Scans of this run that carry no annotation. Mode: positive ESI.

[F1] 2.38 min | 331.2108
{83.067, 5}, {86.103, 13}, {91.060, 6}, {109.072, 6}, {123.091, 6}, {124.091, 5}, {133.023, 5}, {144.086, 5}, {184.961, 8}, {205.104, 5}, {212.948, 5}, {232.931, 6}, {245.078, 6}, {268.173, 7}, {269.078, 5}, {299.255, 5}, {329.203, 7}, {331.214, 100}

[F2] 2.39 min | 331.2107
{79.063, 7}, {81.076, 4}, {86.105, 23}, {109.069, 5}, {112.996, 6}, {120.089, 4}, {132.964, 5}, {156.093, 5}, {166.953, 4}, {179.112, 4}, {212.922, 5}, {216.968, 6}, {227.079, 5}, {229.078, 5}, {230.074, 4}, {311.073, 5}, {329.194, 12}, {331.211, 100}

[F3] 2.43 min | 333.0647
{86.102, 7}, {91.060, 5}, {97.069, 9}, {101.001, 5}, {102.022, 5}, {108.052, 6}, {137.034, 5}, {139.058, 9}, {140.022, 5}, {152.068, 7}, {166.950, 15}, {177.049, 7}, {179.090, 8}, {184.967, 9}, {206.099, 8}, {290.903, 6}, {331.215, 9}, {333.062, 100}

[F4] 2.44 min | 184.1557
{84.076, 14}, {84.966, 18}, {85.068, 12}, {86.009, 13}, {96.994, 15}, {100.990, 15}, {102.083, 15}, {102.098, 16}, {118.979, 17}, {120.993, 13}, {123.056, 20}, {128.990, 13}, {148.091, 12}, {156.144, 100}, {158.993, 13}, {162.010, 12}, {162.111, 12}, {184.153, 15}

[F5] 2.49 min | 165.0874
{75.957, 9}, {77.006, 9}, {84.966, 100}, {86.010, 19}, {94.070, 8}, {95.018, 23}, {102.976, 14}, {103.063, 13}, {115.990, 9}, {116.976, 7}, {119.960, 7}, {120.088, 9}, {120.981, 7}, {124.092, 8}, {124.983, 10}, {132.975, 16}, {133.023, 15}, {151.076, 6}

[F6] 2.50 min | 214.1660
{77.050, 9}, {79.028, 100}, {84.967, 59}, {95.022, 12}, {97.004, 7}, {103.047, 6}, {108.099, 6}, {109.108, 19}, {115.063, 10}, {117.078, 12}, {119.094, 7}, {123.086, 17}, {134.003, 7}, {135.096, 7}, {136.966, 7}, {173.140, 9}, {181.027, 7}, {191.152, 20}

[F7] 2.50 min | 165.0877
{77.004, 10}, {84.967, 100}, {86.008, 11}, {88.005, 12}, {90.956, 13}, {93.022, 12}, {95.016, 49}, {97.010, 11}, {102.975, 38}, {103.012, 10}, {103.050, 13}, {107.025, 11}, {111.991, 12}, {116.978, 12}, {123.048, 14}, {133.984, 12}, {142.073, 13}, {142.992, 15}

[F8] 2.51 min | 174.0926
{75.016, 17}, {86.011, 29}, {87.072, 14}, {88.022, 13}, {93.030, 12}, {95.015, 100}, {97.956, 12}, {98.000, 14}, {113.040, 14}, {116.018, 13}, {116.977, 17}, {121.034, 12}, {133.030, 11}, {134.076, 21}, {141.008, 18}, {142.990, 11}, {143.090, 13}, {152.995, 16}

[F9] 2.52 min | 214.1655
{74.988, 7}, {77.050, 15}, {78.053, 7}, {79.028, 100}, {80.028, 19}, {81.007, 13}, {81.024, 6}, {81.076, 9}, {84.966, 67}, {93.044, 12}, {93.075, 7}, {95.022, 16}, {102.979, 11}, {104.036, 6}, {117.080, 13}, {119.960, 10}, {120.986, 8}, {122.041, 7}

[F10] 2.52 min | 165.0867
{84.966, 100}, {85.971, 6}, {93.018, 8}, {95.015, 20}, {95.035, 7}, {102.978, 11}, {104.019, 6}, {105.033, 6}, {116.040, 5}, {118.968, 5}, {120.086, 6}, {125.988, 6}, {129.041, 8}, {130.027, 7}, {139.134, 6}, {142.984, 6}, {154.993, 5}, {163.035, 12}

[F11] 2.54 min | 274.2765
{79.060, 8}, {81.074, 6}, {88.083, 43}, {95.097, 7}, {102.976, 5}, {116.015, 6}, {120.994, 6}, {151.080, 6}, {156.998, 6}, {166.033, 4}, {174.990, 5}, {186.999, 5}, {223.033, 6}, {234.946, 6}, {255.254, 6}, {256.264, 8}, {257.270, 7}, {274.276, 100}

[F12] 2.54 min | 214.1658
{75.037, 13}, {79.028, 100}, {79.061, 9}, {80.030, 13}, {84.967, 27}, {95.059, 12}, {97.036, 9}, {99.069, 21}, {102.085, 7}, {107.088, 10}, {111.124, 8}, {113.044, 9}, {117.077, 13}, {120.988, 8}, {140.927, 7}, {168.017, 8}, {170.057, 8}, {191.148, 16}

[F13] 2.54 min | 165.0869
{74.943, 10}, {79.028, 7}, {84.966, 100}, {86.011, 11}, {95.016, 56}, {100.031, 7}, {102.978, 10}, {104.003, 9}, {106.081, 7}, {108.975, 8}, {114.958, 7}, {120.089, 10}, {120.988, 14}, {126.985, 6}, {128.069, 9}, {144.000, 9}, {151.074, 15}, {152.992, 10}

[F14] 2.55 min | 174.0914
{81.081, 8}, {84.968, 15}, {86.010, 36}, {93.024, 12}, {95.015, 100}, {99.010, 13}, {105.075, 11}, {115.973, 9}, {117.024, 8}, {120.055, 10}, {122.021, 10}, {132.008, 11}, {133.069, 22}, {142.073, 23}, {149.022, 8}, {150.016, 8}, {155.024, 15}, {169.039, 13}

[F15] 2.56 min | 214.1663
{75.034, 16}, {77.012, 21}, {79.029, 100}, {81.008, 10}, {84.968, 34}, {85.054, 13}, {87.031, 9}, {93.046, 12}, {95.023, 35}, {97.038, 13}, {99.067, 8}, {107.056, 13}, {111.107, 8}, {115.012, 9}, {117.079, 10}, {118.074, 12}, {131.096, 14}, {191.150, 9}

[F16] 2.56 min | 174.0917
{77.006, 30}, {79.028, 45}, {81.076, 12}, {86.010, 45}, {88.020, 21}, {95.015, 100}, {96.015, 13}, {104.022, 13}, {107.023, 15}, {112.018, 11}, {116.979, 25}, {117.012, 11}, {124.057, 13}, {131.012, 13}, {142.072, 34}, {151.076, 12}, {155.005, 13}, {168.984, 21}

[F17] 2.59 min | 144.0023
{84.967, 42}, {86.011, 17}, {86.052, 12}, {87.003, 20}, {95.016, 100}, {96.122, 18}, {97.017, 16}, {99.011, 12}, {102.023, 26}, {102.973, 15}, {105.046, 21}, {116.973, 14}, {122.026, 34}, {128.989, 17}, {132.967, 37}, {134.985, 20}, {138.960, 12}, {138.990, 13}

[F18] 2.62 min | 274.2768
{79.059, 58}, {81.078, 100}, {83.093, 28}, {84.085, 19}, {91.060, 29}, {95.056, 28}, {95.092, 67}, {96.085, 26}, {104.075, 19}, {109.111, 19}, {150.983, 30}, {184.079, 37}, {226.259, 75}, {235.232, 19}, {255.251, 18}, {256.265, 64}, {257.266, 27}, {274.280, 63}

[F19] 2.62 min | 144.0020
{77.004, 26}, {77.996, 9}, {79.003, 9}, {84.967, 61}, {95.015, 100}, {99.011, 7}, {101.958, 12}, {102.977, 14}, {103.011, 9}, {104.022, 12}, {116.979, 10}, {117.979, 22}, {118.972, 18}, {121.971, 18}, {123.048, 14}, {128.065, 9}, {138.992, 10}, {140.009, 12}

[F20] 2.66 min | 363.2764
{79.061, 9}, {84.967, 12}, {93.044, 10}, {99.075, 8}, {121.021, 17}, {137.014, 46}, {139.012, 8}, {139.030, 8}, {153.007, 42}, {155.023, 68}, {157.003, 17}, {171.019, 100}, {172.016, 22}, {172.995, 14}, {176.922, 7}, {186.995, 8}, {221.079, 7}, {267.139, 10}

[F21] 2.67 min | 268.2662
{79.060, 58}, {81.076, 17}, {82.073, 34}, {83.093, 23}, {91.063, 20}, {93.076, 33}, {95.090, 12}, {105.048, 14}, {123.088, 12}, {140.988, 15}, {167.986, 14}, {171.036, 17}, {173.005, 14}, {175.033, 12}, {211.066, 15}, {238.254, 25}, {250.258, 15}, {268.266, 100}

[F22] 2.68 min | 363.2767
{80.057, 6}, {121.022, 22}, {122.997, 7}, {134.929, 7}, {136.085, 7}, {137.015, 11}, {141.030, 8}, {153.010, 29}, {155.024, 62}, {156.998, 11}, {157.027, 8}, {170.981, 7}, {171.018, 100}, {184.076, 9}, {218.946, 7}, {235.098, 7}, {247.105, 7}, {251.153, 14}

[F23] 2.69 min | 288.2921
{79.062, 36}, {81.077, 57}, {82.070, 24}, {83.092, 31}, {93.076, 13}, {95.093, 26}, {97.107, 18}, {105.051, 22}, {123.124, 14}, {226.255, 14}, {238.254, 27}, {240.269, 67}, {252.275, 21}, {268.268, 38}, {269.269, 44}, {270.281, 100}, {271.279, 13}, {288.291, 47}

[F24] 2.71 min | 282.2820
{79.061, 21}, {80.056, 8}, {81.077, 19}, {82.072, 32}, {83.057, 7}, {83.093, 12}, {86.066, 7}, {93.078, 16}, {95.091, 11}, {97.108, 9}, {107.092, 7}, {121.107, 6}, {154.949, 7}, {172.959, 7}, {252.275, 13}, {253.274, 9}, {264.270, 33}, {282.282, 100}

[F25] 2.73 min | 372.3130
{81.076, 4}, {85.036, 100}, {86.040, 11}, {93.892, 4}, {97.111, 5}, {144.108, 4}, {147.069, 4}, {184.077, 4}, {186.979, 4}, {195.954, 3}, {211.214, 3}, {214.966, 3}, {263.141, 3}, {268.267, 16}, {269.276, 6}, {279.143, 3}, {313.248, 3}, {372.309, 14}

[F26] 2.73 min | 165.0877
{74.978, 6}, {84.967, 100}, {86.011, 12}, {95.014, 11}, {102.978, 15}, {103.012, 9}, {107.063, 6}, {115.015, 6}, {116.969, 12}, {116.993, 7}, {118.956, 7}, {142.993, 9}, {145.104, 6}, {151.078, 5}, {152.070, 7}, {152.997, 5}, {154.949, 7}, {156.023, 5}

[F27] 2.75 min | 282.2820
{79.062, 43}, {81.078, 28}, {82.073, 17}, {83.095, 26}, {95.090, 25}, {105.050, 17}, {109.110, 24}, {133.014, 13}, {150.006, 16}, {154.948, 34}, {172.954, 26}, {184.074, 25}, {188.994, 15}, {190.971, 26}, {235.002, 24}, {248.960, 18}, {254.291, 16}, {282.280, 100}

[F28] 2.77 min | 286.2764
{81.077, 45}, {82.072, 55}, {83.094, 38}, {86.103, 42}, {104.112, 72}, {118.925, 50}, {125.007, 56}, {136.936, 48}, {154.945, 58}, {162.953, 37}, {172.957, 51}, {184.074, 100}, {190.970, 87}, {198.975, 37}, {210.976, 44}, {216.978, 55}, {240.102, 52}, {268.265, 65}

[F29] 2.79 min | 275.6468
{81.078, 46}, {86.101, 49}, {93.078, 65}, {104.111, 77}, {105.075, 52}, {125.006, 42}, {136.932, 32}, {149.013, 34}, {172.951, 39}, {180.963, 51}, {184.075, 58}, {187.004, 32}, {190.967, 48}, {198.970, 47}, {199.944, 35}, {210.926, 37}, {216.981, 100}, {234.951, 36}

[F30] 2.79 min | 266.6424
{86.103, 61}, {98.988, 20}, {104.113, 100}, {107.091, 23}, {112.997, 36}, {125.005, 37}, {135.086, 12}, {136.937, 69}, {149.017, 15}, {154.947, 79}, {172.956, 97}, {180.963, 25}, {184.077, 49}, {190.967, 95}, {198.973, 29}, {216.982, 48}, {217.988, 12}, {228.979, 13}

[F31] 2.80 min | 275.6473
{86.104, 100}, {93.079, 38}, {98.991, 35}, {102.933, 21}, {104.113, 45}, {107.093, 37}, {112.996, 22}, {116.992, 22}, {125.005, 54}, {128.993, 21}, {135.087, 25}, {136.933, 23}, {154.945, 43}, {172.959, 48}, {184.075, 32}, {190.964, 46}, {199.979, 26}, {234.957, 46}

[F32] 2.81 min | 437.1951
{80.064, 5}, {85.033, 5}, {86.103, 6}, {98.991, 6}, {104.115, 7}, {112.992, 4}, {119.094, 6}, {125.005, 6}, {131.007, 6}, {139.015, 6}, {154.950, 7}, {184.074, 13}, {190.967, 5}, {264.267, 4}, {265.284, 5}, {303.116, 4}, {336.842, 4}, {437.191, 100}

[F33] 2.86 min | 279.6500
{81.078, 26}, {86.104, 93}, {98.990, 25}, {104.114, 83}, {118.927, 35}, {125.005, 78}, {131.007, 18}, {136.937, 47}, {149.014, 14}, {154.948, 56}, {162.951, 15}, {172.957, 56}, {180.962, 28}, {184.077, 100}, {190.967, 76}, {198.970, 33}, {216.981, 33}, {240.103, 19}

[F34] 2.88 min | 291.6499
{79.062, 23}, {86.103, 100}, {91.061, 24}, {93.078, 14}, {98.991, 30}, {104.113, 100}, {112.998, 13}, {118.927, 28}, {125.006, 89}, {136.936, 55}, {154.946, 67}, {172.957, 56}, {180.963, 28}, {184.078, 81}, {190.966, 77}, {198.971, 38}, {216.982, 38}, {240.105, 13}

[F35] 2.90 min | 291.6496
{79.062, 16}, {86.103, 91}, {91.062, 20}, {95.057, 17}, {98.985, 18}, {104.113, 100}, {118.927, 26}, {125.007, 70}, {131.006, 22}, {136.937, 39}, {154.945, 33}, {172.957, 36}, {180.962, 25}, {184.077, 100}, {190.965, 48}, {198.971, 36}, {216.985, 30}, {240.105, 17}

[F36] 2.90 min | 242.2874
{85.103, 5}, {115.985, 7}, {129.957, 7}, {133.962, 6}, {143.083, 8}, {156.982, 7}, {164.079, 8}, {166.084, 7}, {169.082, 7}, {169.101, 6}, {190.964, 8}, {197.019, 5}, {216.979, 9}, {242.285, 100}

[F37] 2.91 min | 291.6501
{79.063, 19}, {86.104, 100}, {91.061, 16}, {98.991, 14}, {104.114, 57}, {125.006, 39}, {131.009, 12}, {136.935, 29}, {154.946, 28}, {172.958, 37}, {180.962, 25}, {184.077, 98}, {190.965, 38}, {192.968, 13}, {198.973, 36}, {216.981, 30}, {228.982, 13}, {240.103, 25}

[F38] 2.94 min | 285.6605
{86.104, 23}, {102.097, 20}, {104.115, 69}, {112.996, 24}, {118.925, 35}, {125.005, 33}, {131.007, 18}, {136.935, 89}, {149.018, 19}, {154.947, 93}, {172.957, 100}, {180.966, 23}, {184.079, 95}, {190.966, 100}, {198.973, 35}, {210.974, 22}, {216.983, 34}, {228.982, 23}

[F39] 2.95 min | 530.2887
{79.061, 52}, {81.077, 35}, {86.104, 85}, {91.061, 61}, {93.076, 44}, {95.093, 27}, {104.113, 100}, {105.076, 32}, {119.092, 36}, {125.006, 32}, {133.108, 22}, {154.945, 20}, {157.054, 21}, {172.955, 24}, {184.077, 63}, {190.966, 27}, {216.982, 41}, {389.273, 32}

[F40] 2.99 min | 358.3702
{85.109, 1}, {88.083, 12}, {89.087, 1}, {93.076, 1}, {102.097, 4}, {105.940, 1}, {106.093, 7}, {107.098, 1}, {141.077, 1}, {264.721, 1}, {270.886, 1}, {311.321, 1}, {314.344, 1}, {317.879, 1}, {340.358, 8}, {341.361, 1}, {358.370, 100}

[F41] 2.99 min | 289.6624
{79.062, 24}, {86.104, 63}, {102.098, 18}, {104.113, 77}, {112.998, 20}, {118.925, 24}, {125.004, 65}, {136.937, 48}, {154.946, 47}, {166.067, 18}, {172.956, 34}, {184.079, 100}, {190.928, 20}, {190.967, 31}, {198.971, 26}, {216.981, 21}, {231.930, 20}, {240.106, 29}

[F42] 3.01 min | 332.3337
{81.075, 3}, {91.061, 100}, {92.064, 4}, {135.002, 2}, {140.990, 2}, {147.008, 2}, {154.949, 4}, {172.921, 2}, {172.961, 2}, {181.023, 2}, {184.076, 2}, {190.965, 2}, {212.952, 2}, {232.887, 2}, {240.274, 26}, {241.268, 2}, {330.334, 2}, {332.331, 27}

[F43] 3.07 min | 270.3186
{86.104, 8}, {98.990, 9}, {102.934, 9}, {104.114, 9}, {118.928, 26}, {118.980, 7}, {136.937, 71}, {154.946, 70}, {172.958, 70}, {184.079, 6}, {190.966, 94}, {198.972, 13}, {200.993, 5}, {215.941, 6}, {229.126, 5}, {237.955, 6}, {248.002, 5}, {270.318, 100}

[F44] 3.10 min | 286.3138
{91.061, 13}, {95.091, 10}, {104.113, 10}, {112.998, 10}, {118.927, 23}, {125.008, 19}, {136.937, 44}, {139.021, 11}, {154.945, 63}, {172.956, 43}, {184.077, 14}, {190.966, 100}, {198.970, 11}, {210.970, 10}, {213.958, 10}, {216.985, 14}, {268.267, 16}, {286.313, 49}

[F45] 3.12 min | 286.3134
{84.966, 17}, {86.104, 32}, {98.992, 20}, {104.116, 23}, {112.054, 16}, {118.929, 56}, {136.938, 44}, {138.968, 24}, {154.948, 82}, {172.958, 100}, {180.966, 33}, {184.075, 22}, {190.961, 73}, {228.978, 37}, {234.955, 18}, {268.265, 19}, {284.333, 32}, {286.311, 29}

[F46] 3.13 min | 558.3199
{79.062, 49}, {81.078, 42}, {83.093, 17}, {86.104, 28}, {91.061, 78}, {95.093, 24}, {104.114, 19}, {105.075, 17}, {107.092, 15}, {109.107, 16}, {119.091, 24}, {125.004, 29}, {136.933, 25}, {154.945, 21}, {184.076, 30}, {228.984, 36}, {337.205, 16}, {417.303, 100}

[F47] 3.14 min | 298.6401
{79.061, 12}, {86.103, 11}, {98.992, 9}, {110.978, 17}, {118.928, 37}, {125.000, 17}, {136.936, 73}, {154.946, 93}, {172.956, 87}, {184.077, 32}, {190.940, 11}, {190.966, 100}, {208.979, 12}, {210.972, 25}, {228.985, 16}, {241.103, 12}, {246.993, 18}, {251.021, 10}

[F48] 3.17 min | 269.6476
{81.077, 12}, {86.103, 9}, {102.931, 9}, {104.000, 11}, {104.112, 34}, {118.911, 10}, {124.120, 9}, {133.066, 10}, {135.052, 9}, {136.934, 28}, {154.946, 60}, {157.002, 13}, {162.955, 12}, {172.956, 33}, {180.960, 13}, {190.964, 100}, {209.974, 9}, {238.253, 9}

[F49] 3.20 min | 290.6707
{88.083, 18}, {95.094, 23}, {104.114, 82}, {106.082, 17}, {125.005, 45}, {136.935, 58}, {149.018, 19}, {154.946, 79}, {172.918, 22}, {172.957, 62}, {176.940, 18}, {184.077, 88}, {190.970, 100}, {196.952, 18}, {198.973, 26}, {213.945, 18}, {216.978, 20}, {246.992, 21}

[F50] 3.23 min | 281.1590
{86.103, 24}, {104.113, 56}, {118.926, 25}, {121.034, 11}, {125.003, 32}, {136.936, 89}, {149.028, 24}, {154.946, 81}, {172.957, 45}, {180.957, 11}, {184.080, 32}, {190.966, 100}, {192.913, 12}, {198.971, 21}, {210.972, 10}, {216.984, 16}, {228.983, 13}, {246.994, 11}

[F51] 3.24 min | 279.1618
{86.102, 19}, {88.046, 10}, {91.060, 9}, {104.112, 43}, {118.929, 43}, {121.035, 20}, {125.004, 10}, {136.939, 32}, {149.028, 100}, {154.946, 25}, {172.955, 40}, {180.961, 9}, {184.080, 25}, {190.968, 59}, {198.976, 10}, {208.979, 12}, {210.927, 15}, {246.988, 9}

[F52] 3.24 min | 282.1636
{88.049, 17}, {98.989, 17}, {102.931, 12}, {104.114, 81}, {105.116, 12}, {112.996, 18}, {118.926, 40}, {136.936, 84}, {154.945, 100}, {172.955, 56}, {184.077, 50}, {190.968, 97}, {198.972, 35}, {208.978, 11}, {210.973, 14}, {216.983, 23}, {217.987, 13}, {228.979, 27}

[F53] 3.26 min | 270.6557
{102.937, 10}, {117.078, 9}, {118.926, 18}, {124.017, 8}, {129.074, 8}, {131.008, 9}, {136.936, 62}, {154.945, 38}, {172.956, 50}, {173.985, 11}, {178.926, 7}, {189.033, 9}, {190.965, 100}, {202.051, 8}, {211.978, 12}, {217.964, 12}, {249.942, 11}, {254.994, 8}

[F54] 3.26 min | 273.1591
{86.101, 9}, {93.076, 6}, {118.925, 20}, {119.936, 10}, {136.938, 25}, {137.945, 6}, {141.001, 7}, {154.925, 7}, {154.946, 98}, {172.958, 76}, {190.967, 100}, {192.963, 6}, {198.966, 8}, {200.119, 6}, {210.972, 10}, {212.984, 11}, {217.954, 7}, {229.993, 9}

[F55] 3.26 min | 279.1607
{98.990, 12}, {104.112, 32}, {118.925, 15}, {121.035, 18}, {125.006, 14}, {136.937, 43}, {149.028, 100}, {154.948, 29}, {156.893, 7}, {172.956, 23}, {184.074, 8}, {190.937, 10}, {190.969, 32}, {195.969, 10}, {198.968, 12}, {216.973, 8}, {228.984, 8}, {233.140, 8}

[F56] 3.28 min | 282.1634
{81.076, 13}, {86.103, 21}, {104.114, 17}, {112.997, 13}, {118.927, 27}, {122.038, 16}, {125.008, 13}, {136.937, 93}, {149.027, 18}, {150.044, 12}, {154.946, 97}, {172.956, 100}, {180.964, 12}, {190.965, 81}, {198.969, 12}, {208.974, 17}, {216.983, 11}, {228.977, 27}

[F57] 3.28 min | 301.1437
{86.105, 15}, {102.931, 8}, {104.113, 17}, {118.924, 15}, {125.004, 9}, {131.009, 8}, {136.936, 50}, {154.946, 81}, {169.005, 12}, {172.959, 53}, {180.961, 8}, {184.077, 14}, {190.967, 100}, {192.961, 8}, {201.939, 13}, {216.985, 16}, {228.982, 13}, {282.281, 8}

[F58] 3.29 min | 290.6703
{104.112, 20}, {125.005, 31}, {136.937, 91}, {137.004, 14}, {138.990, 13}, {140.930, 14}, {154.945, 69}, {156.871, 17}, {157.006, 25}, {166.066, 19}, {168.132, 18}, {170.919, 15}, {172.957, 69}, {184.077, 38}, {190.970, 100}, {192.961, 18}, {216.982, 16}, {271.993, 14}

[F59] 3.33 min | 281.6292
{79.061, 18}, {98.990, 13}, {104.112, 30}, {118.926, 36}, {131.007, 15}, {136.937, 63}, {136.979, 15}, {154.948, 47}, {172.954, 77}, {174.906, 26}, {184.076, 27}, {185.085, 14}, {190.968, 100}, {192.965, 18}, {210.970, 16}, {228.985, 15}, {246.993, 14}, {262.160, 13}

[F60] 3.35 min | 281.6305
{86.103, 23}, {88.046, 14}, {104.114, 12}, {112.998, 14}, {118.927, 64}, {131.007, 12}, {136.937, 74}, {154.947, 66}, {172.957, 100}, {184.077, 21}, {190.968, 75}, {192.966, 15}, {193.917, 14}, {198.971, 22}, {210.925, 15}, {210.969, 20}, {211.924, 12}, {228.976, 14}

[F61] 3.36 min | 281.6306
{86.103, 47}, {88.044, 12}, {98.989, 24}, {104.113, 33}, {118.928, 58}, {125.007, 19}, {131.005, 13}, {136.937, 67}, {154.947, 52}, {172.958, 100}, {174.907, 20}, {175.910, 11}, {181.029, 12}, {190.967, 85}, {192.968, 14}, {208.975, 11}, {210.970, 22}, {228.933, 11}

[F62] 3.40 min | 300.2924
{81.075, 8}, {83.092, 10}, {88.046, 13}, {95.093, 22}, {97.074, 9}, {104.113, 29}, {118.925, 9}, {125.006, 9}, {136.936, 26}, {149.016, 9}, {154.947, 47}, {172.958, 100}, {184.081, 11}, {190.944, 10}, {190.968, 75}, {230.931, 11}, {249.946, 9}, {283.263, 8}

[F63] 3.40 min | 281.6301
{83.094, 14}, {118.926, 23}, {121.039, 14}, {125.004, 23}, {136.936, 100}, {154.947, 94}, {172.960, 69}, {173.200, 17}, {184.077, 45}, {190.969, 96}, {193.196, 16}, {198.971, 23}, {210.924, 21}, {210.974, 33}, {216.978, 36}, {228.936, 16}, {228.977, 27}, {246.993, 17}

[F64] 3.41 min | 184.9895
{84.966, 12}, {100.990, 10}, {112.081, 8}, {112.957, 11}, {116.978, 100}, {117.984, 9}, {118.973, 44}, {119.003, 9}, {119.983, 13}, {133.991, 13}, {135.015, 9}, {139.993, 14}, {155.983, 12}, {161.972, 8}, {163.032, 17}, {163.941, 8}, {166.132, 11}, {169.105, 9}

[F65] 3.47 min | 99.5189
{74.948, 9}, {76.941, 7}, {77.022, 9}, {84.986, 13}, {88.011, 66}, {88.029, 19}, {89.008, 18}, {92.953, 7}, {94.946, 5}, {96.018, 10}, {97.016, 100}

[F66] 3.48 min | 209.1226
{81.077, 10}, {84.058, 8}, {84.967, 100}, {91.063, 8}, {93.078, 7}, {95.030, 8}, {95.052, 8}, {98.979, 7}, {107.080, 10}, {118.985, 8}, {119.006, 8}, {121.108, 9}, {143.080, 8}, {147.122, 14}, {171.036, 9}, {172.108, 12}, {181.091, 10}, {183.108, 9}

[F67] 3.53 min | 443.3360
{86.102, 9}, {89.010, 5}, {98.990, 5}, {104.120, 5}, {123.027, 5}, {125.006, 8}, {154.952, 5}, {157.022, 6}, {163.011, 6}, {172.959, 10}, {180.966, 5}, {184.076, 5}, {190.962, 7}, {208.066, 5}, {246.993, 8}, {320.194, 5}, {425.315, 5}, {443.340, 100}

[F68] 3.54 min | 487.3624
{84.053, 10}, {98.990, 7}, {109.109, 6}, {120.965, 5}, {125.009, 9}, {155.021, 9}, {158.913, 6}, {172.958, 13}, {175.054, 5}, {180.956, 5}, {183.123, 7}, {184.079, 16}, {190.974, 8}, {313.277, 15}, {327.213, 6}, {393.844, 7}, {445.277, 6}, {487.358, 100}

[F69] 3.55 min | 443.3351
{86.103, 12}, {95.089, 10}, {113.008, 11}, {136.934, 23}, {140.988, 10}, {161.018, 10}, {163.012, 10}, {175.004, 10}, {186.994, 10}, {190.964, 17}, {228.975, 13}, {246.993, 12}, {248.918, 15}, {290.894, 10}, {336.890, 10}, {417.174, 10}, {419.152, 10}, {443.334, 100}

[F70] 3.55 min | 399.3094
{86.101, 45}, {87.109, 10}, {107.090, 12}, {131.089, 11}, {141.025, 11}, {184.077, 13}, {217.903, 12}, {252.201, 16}, {295.193, 16}, {300.150, 14}, {301.895, 11}, {331.226, 25}, {337.202, 18}, {338.211, 15}, {339.222, 22}, {380.271, 12}, {390.307, 11}, {399.314, 100}

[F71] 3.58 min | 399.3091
{79.032, 17}, {86.103, 65}, {104.112, 24}, {125.006, 39}, {129.032, 27}, {136.937, 17}, {139.007, 23}, {163.024, 16}, {184.072, 43}, {190.970, 24}, {191.073, 17}, {216.984, 16}, {313.211, 18}, {321.212, 19}, {331.214, 36}, {334.876, 17}, {342.037, 17}, {399.311, 100}

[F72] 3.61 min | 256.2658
{83.093, 12}, {88.085, 40}, {111.124, 12}, {115.973, 16}, {118.973, 10}, {131.998, 10}, {151.962, 20}, {157.979, 17}, {159.976, 11}, {185.930, 12}, {221.158, 17}, {222.103, 13}, {233.896, 11}, {240.271, 13}, {248.894, 11}, {252.953, 20}, {253.117, 13}, {256.269, 100}

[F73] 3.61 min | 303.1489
{81.081, 13}, {93.077, 19}, {112.998, 11}, {118.926, 41}, {136.935, 65}, {154.947, 100}, {159.061, 10}, {172.959, 74}, {174.932, 11}, {184.077, 16}, {190.966, 67}, {192.964, 25}, {208.977, 11}, {210.974, 22}, {228.984, 26}, {230.942, 11}, {240.094, 13}, {246.997, 16}

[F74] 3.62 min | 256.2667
{88.082, 43}, {110.984, 15}, {116.112, 14}, {118.992, 15}, {130.922, 12}, {131.006, 12}, {132.967, 15}, {150.990, 19}, {168.929, 23}, {168.988, 13}, {176.944, 16}, {179.938, 14}, {190.113, 14}, {224.146, 12}, {230.932, 12}, {252.953, 30}, {253.942, 14}, {256.265, 100}

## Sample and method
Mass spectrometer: impact
Study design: Mouse ears were infected intradermally with Leishmania major or left uninfected, and tissue from the lesion center and the surrounding edge was collected 8 weeks later. The study asks how infection changes host tissue metabolite profiles, mainly glycerophosphocholines.
Sample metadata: run type: pooled QC; method: organic extract, LC-MS positive
Dataset: Leishmania major ear infection Apr 2017
Keywords: cutaneous leishmaniasis, ear
MassIVE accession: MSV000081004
